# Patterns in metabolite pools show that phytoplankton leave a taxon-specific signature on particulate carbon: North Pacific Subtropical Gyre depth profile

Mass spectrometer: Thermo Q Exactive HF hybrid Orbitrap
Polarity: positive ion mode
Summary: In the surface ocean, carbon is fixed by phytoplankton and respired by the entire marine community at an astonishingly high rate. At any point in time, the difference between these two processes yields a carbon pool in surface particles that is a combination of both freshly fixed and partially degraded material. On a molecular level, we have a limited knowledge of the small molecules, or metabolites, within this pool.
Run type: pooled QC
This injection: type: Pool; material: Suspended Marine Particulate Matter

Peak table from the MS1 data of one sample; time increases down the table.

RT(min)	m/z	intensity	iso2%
2.37	163.117	6.5e4	-
2.37	181.122	4.1e4	-
2.37	180.120	5.5e4	-
2.38	171.102	4.3e4	-
2.38	157.086	5.0e4	-
2.39	295.166	1.1e5	-
2.39	142.052	5.5e4	-
2.40	151.092	4.5e4	-
2.43	110.522	9.7e4	-
2.43	347.168	5.5e4	-
2.43	97.515	4.3e4	-
2.44	141.047	2.1e5	-
2.44	129.055	5.2e4	-
2.44	113.035	4.2e4	-
2.45	265.155	1.8e5	-
2.45	171.102	3.9e4	-
2.46	110.522	1.0e5	-
2.46	216.096	2.0e5	-
2.46	190.073	5.1e4	-
2.46	228.105	5.0e4	-
2.47	180.575	4.9e4	-
2.48	159.031	1.5e5	-
2.48	213.282	4.8e4	-
2.48	214.902	4.5e4	-
2.49	90.056	2.1e5	-
2.49	135.077	1.7e5	-
2.49	159.077	9.0e4	-
2.49	118.098	4.7e4	-
2.49	200.103	4.0e4	-
2.49	190.119	3.9e4	-
2.49	201.135	3.8e4	-
2.50	255.011	5.0e4	-
2.50	119.086	4.8e4	-
2.50	222.645	4.2e4	-
2.50	180.575	4.1e4	-
2.51	142.052	5.2e4	-
2.51	152.057	1.0e5	-
2.52	180.574	4.1e4	-
2.53	171.102	4.0e4	-
2.54	197.104	2.4e5	-
